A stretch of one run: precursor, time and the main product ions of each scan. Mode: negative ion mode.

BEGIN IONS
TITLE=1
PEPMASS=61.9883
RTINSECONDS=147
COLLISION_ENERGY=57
61.9883 100
END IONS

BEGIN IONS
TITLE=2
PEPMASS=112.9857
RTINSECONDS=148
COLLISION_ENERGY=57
68.9958 100
112.9855 3
END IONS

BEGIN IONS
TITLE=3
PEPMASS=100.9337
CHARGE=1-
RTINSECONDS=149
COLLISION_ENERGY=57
94.1002 100
END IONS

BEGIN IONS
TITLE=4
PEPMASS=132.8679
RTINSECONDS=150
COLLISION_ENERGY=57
57.9847 2
75.9794 2
94.8585 2
124.0983 2
132.8679 100
END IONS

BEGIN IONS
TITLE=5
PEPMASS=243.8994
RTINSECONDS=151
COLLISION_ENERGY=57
61.9883 100
89.9257 2
151.9135 3
197.9064 17
243.9003 34
END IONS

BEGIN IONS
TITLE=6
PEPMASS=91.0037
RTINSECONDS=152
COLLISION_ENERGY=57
50.1862 100
59.7054 86
59.9099 100
80.2119 97
END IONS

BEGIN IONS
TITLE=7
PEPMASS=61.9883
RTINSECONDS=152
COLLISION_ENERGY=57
61.9883 100
END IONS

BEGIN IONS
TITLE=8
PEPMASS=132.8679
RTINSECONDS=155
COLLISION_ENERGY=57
66.0412 2
115.9205 3
125.9918 2
132.8679 100
END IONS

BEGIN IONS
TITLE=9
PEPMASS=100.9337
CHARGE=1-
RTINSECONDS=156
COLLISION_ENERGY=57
99.9259 100
100.9048 2
100.9260 6
100.9462 11
100.9609 11
END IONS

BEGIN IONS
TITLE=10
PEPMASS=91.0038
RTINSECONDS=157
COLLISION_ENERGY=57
61.9405 100
72.8112 96
END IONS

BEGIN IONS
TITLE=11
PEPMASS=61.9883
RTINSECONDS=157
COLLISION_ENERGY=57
61.9883 100
END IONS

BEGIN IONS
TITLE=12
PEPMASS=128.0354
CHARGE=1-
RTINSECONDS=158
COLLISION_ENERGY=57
62.4638 5
128.0353 100
END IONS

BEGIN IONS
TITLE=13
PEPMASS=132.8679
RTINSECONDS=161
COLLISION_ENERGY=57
54.6810 2
66.5321 2
67.8594 2
70.1885 2
86.4929 2
121.6852 2
132.8678 100
END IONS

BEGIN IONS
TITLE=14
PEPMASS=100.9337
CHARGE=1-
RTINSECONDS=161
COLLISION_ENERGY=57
84.9513 100
100.9332 98
END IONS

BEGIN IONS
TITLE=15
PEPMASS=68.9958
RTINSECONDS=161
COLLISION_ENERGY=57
55.7363 2
63.6475 2
68.9958 100
END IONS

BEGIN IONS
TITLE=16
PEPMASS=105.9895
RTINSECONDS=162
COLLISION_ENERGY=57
59.9964 100
88.6116 4
91.6186 4
101.5396 5
105.9893 12
END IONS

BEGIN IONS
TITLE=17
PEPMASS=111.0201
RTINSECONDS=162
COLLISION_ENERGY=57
51.5731 10
52.8309 10
65.0016 10
83.0491 9
111.0201 100
END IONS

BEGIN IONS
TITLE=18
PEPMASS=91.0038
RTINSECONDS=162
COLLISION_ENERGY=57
54.2773 90
68.0669 100
END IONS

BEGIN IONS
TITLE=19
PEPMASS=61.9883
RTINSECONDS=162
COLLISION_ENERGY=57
61.9883 100
END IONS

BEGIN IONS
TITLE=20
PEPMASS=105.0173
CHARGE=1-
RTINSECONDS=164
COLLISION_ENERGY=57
59.9964 100
65.8881 11
74.1719 10
83.2706 9
88.9551 10
END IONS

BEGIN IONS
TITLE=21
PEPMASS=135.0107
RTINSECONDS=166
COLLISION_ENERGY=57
93.5704 100
END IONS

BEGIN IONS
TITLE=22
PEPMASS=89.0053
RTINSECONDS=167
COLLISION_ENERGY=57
51.5404 90
56.2533 84
79.7122 100
86.4633 90
END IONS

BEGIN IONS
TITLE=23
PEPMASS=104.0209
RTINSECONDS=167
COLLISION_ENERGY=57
61.9176 37
72.0091 54
74.0246 100
END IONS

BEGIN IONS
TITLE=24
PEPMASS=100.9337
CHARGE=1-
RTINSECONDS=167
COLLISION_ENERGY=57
61.0714 88
83.9814 100
84.9510 88
100.9337 100
END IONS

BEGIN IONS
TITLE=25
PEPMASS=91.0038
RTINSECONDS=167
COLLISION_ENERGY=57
54.2956 84
87.3876 100
END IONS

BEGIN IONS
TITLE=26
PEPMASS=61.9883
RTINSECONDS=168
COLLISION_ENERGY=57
61.9883 100
END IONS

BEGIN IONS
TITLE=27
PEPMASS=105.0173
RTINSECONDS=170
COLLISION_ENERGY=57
54.7472 13
57.6097 11
59.9964 100
68.0675 12
75.7305 11
79.2572 12
98.1535 11
END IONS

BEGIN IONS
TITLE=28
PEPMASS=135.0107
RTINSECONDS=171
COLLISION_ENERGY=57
58.5875 98
80.0097 100
101.6153 98
END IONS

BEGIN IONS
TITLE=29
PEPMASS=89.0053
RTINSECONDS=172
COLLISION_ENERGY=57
53.1765 75
54.1234 84
54.2368 100
END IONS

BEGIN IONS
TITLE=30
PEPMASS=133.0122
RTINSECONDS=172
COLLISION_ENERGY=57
82.7063 72
83.9832 70
86.1878 71
90.5302 75
93.3027 89
114.3564 73
115.9204 100
118.4267 77
122.6567 82
END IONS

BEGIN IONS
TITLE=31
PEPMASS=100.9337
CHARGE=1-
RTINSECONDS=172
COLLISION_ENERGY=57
99.9259 100
100.9049 3
100.9260 6
100.9332 3
100.9462 10
100.9611 11
END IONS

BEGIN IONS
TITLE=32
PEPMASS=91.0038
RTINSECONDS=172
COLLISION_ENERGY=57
65.9041 100
83.0125 93
END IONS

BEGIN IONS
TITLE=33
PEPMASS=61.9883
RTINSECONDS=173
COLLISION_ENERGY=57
61.9883 100
END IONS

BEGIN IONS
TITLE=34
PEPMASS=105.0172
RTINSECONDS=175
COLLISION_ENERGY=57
59.9964 100
68.2495 10
77.4299 10
85.5529 9
91.9218 10
91.9973 9
END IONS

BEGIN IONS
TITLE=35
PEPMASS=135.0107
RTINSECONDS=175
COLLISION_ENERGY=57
61.9961 72
64.0088 82
70.9293 90
74.9849 96
99.9253 100
102.9101 98
124.0005 84
END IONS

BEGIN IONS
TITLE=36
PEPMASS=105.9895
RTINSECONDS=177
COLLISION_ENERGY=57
50.2318 4
52.8308 4
59.9964 100
74.4158 4
100.3563 4
105.9895 13
END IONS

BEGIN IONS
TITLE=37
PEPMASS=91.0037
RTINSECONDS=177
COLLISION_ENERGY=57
51.7935 100
62.6437 86
73.5677 74
75.3502 96
78.9338 81
83.9413 79
END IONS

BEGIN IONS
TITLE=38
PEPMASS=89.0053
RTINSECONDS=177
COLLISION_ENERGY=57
51.2871 89
54.8079 76
67.5691 71
83.9825 85
86.1114 100
END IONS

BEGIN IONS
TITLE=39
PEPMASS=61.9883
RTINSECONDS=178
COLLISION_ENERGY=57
61.9883 100
END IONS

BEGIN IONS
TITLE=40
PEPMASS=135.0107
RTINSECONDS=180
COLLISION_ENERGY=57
60.9154 69
93.9907 62
99.9259 100
101.1348 69
END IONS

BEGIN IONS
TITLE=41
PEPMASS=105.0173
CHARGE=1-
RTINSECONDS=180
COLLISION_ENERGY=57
51.1098 12
59.9965 100
72.9936 11
90.5974 12
91.2061 13
END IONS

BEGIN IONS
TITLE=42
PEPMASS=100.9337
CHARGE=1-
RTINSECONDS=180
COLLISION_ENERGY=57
84.9513 100
END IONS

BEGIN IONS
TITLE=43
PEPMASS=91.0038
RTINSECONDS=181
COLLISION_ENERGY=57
52.9074 86
60.8444 100
61.3398 87
76.2626 84
END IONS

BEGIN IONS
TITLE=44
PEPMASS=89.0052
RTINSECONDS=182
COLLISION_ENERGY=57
60.5942 100
END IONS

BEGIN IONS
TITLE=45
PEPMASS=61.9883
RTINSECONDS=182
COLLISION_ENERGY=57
61.9883 100
END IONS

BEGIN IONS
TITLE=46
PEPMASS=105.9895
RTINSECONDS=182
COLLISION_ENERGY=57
56.9639 4
59.9964 100
70.9890 4
105.9895 11
END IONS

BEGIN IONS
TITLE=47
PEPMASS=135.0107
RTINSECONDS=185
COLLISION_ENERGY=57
75.9519 83
99.9254 100
108.9346 69
END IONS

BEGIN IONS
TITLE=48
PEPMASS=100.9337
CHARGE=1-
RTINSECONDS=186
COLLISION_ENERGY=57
99.9259 100
100.9261 7
100.9460 11
100.9612 10
END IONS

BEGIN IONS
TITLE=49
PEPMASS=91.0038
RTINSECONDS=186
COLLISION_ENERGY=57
64.7365 100
73.6524 99
END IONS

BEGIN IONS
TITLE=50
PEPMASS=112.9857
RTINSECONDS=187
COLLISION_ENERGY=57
68.9958 100
112.9856 5
END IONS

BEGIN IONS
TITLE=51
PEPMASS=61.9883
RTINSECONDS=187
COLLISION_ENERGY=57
61.9883 100
END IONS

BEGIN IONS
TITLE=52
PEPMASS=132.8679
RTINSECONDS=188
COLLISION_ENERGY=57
51.1038 2
53.7947 2
57.3091 2
90.6832 2
115.9207 3
117.7462 2
132.8679 100
END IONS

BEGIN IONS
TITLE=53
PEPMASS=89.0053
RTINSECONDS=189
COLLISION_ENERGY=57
51.5214 75
61.3543 80
71.1938 84
80.8869 100
86.8957 84
END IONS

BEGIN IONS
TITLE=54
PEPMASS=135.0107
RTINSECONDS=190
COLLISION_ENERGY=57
58.0889 86
79.0961 100
92.0249 83
95.0852 89
END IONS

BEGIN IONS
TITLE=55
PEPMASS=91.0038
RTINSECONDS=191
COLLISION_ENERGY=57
90.9337 93
91.0301 100
END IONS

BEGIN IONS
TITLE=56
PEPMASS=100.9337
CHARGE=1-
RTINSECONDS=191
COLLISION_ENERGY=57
72.0332 66
88.0437 76
100.9333 100
END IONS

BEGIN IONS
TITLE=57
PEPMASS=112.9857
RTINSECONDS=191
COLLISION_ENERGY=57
68.9958 100
112.9855 3
END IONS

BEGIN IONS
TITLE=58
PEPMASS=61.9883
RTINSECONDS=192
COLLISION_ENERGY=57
61.9883 100
END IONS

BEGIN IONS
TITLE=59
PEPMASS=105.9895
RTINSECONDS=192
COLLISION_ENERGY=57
57.2677 5
59.9964 100
68.8088 5
72.6673 5
102.9003 5
105.9892 13
END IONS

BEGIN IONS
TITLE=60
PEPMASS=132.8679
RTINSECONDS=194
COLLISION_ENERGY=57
57.9106 2
59.3939 2
68.3980 2
72.4385 2
86.7073 2
132.8679 100
END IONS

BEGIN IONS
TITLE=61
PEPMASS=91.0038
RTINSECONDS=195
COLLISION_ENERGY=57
52.6152 100
61.3739 91
END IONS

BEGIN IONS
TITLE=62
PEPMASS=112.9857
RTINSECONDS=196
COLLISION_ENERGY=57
68.9958 100
112.9854 4
END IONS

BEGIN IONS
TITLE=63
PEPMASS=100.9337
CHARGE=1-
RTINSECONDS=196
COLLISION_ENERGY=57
85.8907 100
END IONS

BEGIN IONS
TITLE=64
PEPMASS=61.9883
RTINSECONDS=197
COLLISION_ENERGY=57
61.9883 100
END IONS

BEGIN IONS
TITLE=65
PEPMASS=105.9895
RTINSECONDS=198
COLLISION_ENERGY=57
54.3795 4
59.9964 100
84.6066 5
105.9892 11
END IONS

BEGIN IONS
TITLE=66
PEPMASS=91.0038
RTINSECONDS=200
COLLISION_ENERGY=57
55.6650 90
63.3619 100
64.0490 89
END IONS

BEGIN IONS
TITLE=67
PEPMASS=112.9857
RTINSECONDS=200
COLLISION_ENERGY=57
68.9958 100
112.9857 4
END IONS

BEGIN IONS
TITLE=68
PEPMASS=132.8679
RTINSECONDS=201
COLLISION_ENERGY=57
65.2691 2
67.4894 2
81.0303 2
91.5405 2
111.7531 2
115.9203 3
132.8680 100
END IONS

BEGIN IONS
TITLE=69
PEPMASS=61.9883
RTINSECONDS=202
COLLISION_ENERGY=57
61.9883 100
END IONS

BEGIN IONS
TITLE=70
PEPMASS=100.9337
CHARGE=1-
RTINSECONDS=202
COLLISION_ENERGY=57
52.0256 75
100.9334 100
END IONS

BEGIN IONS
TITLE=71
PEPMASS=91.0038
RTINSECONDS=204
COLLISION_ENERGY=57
51.4318 80
68.4224 100
68.8929 98
71.1969 78
78.8309 83
END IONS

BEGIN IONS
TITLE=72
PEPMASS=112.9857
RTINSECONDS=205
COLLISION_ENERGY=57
68.9958 100
112.9859 4
END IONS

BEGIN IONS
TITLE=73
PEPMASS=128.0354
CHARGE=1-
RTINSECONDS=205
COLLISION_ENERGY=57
118.4331 4
128.0354 100
END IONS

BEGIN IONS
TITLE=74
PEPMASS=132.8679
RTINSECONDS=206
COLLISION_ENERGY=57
52.9800 2
63.8925 2
65.5769 2
96.5568 2
104.5204 2
132.8679 100
END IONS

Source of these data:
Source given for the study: Eggerthella lenta
Acquired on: Thermo Q Exactive HF hybrid Orbitrap
Sample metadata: arg group: HR; time: 44; material: Bacterial culture supernatant
Data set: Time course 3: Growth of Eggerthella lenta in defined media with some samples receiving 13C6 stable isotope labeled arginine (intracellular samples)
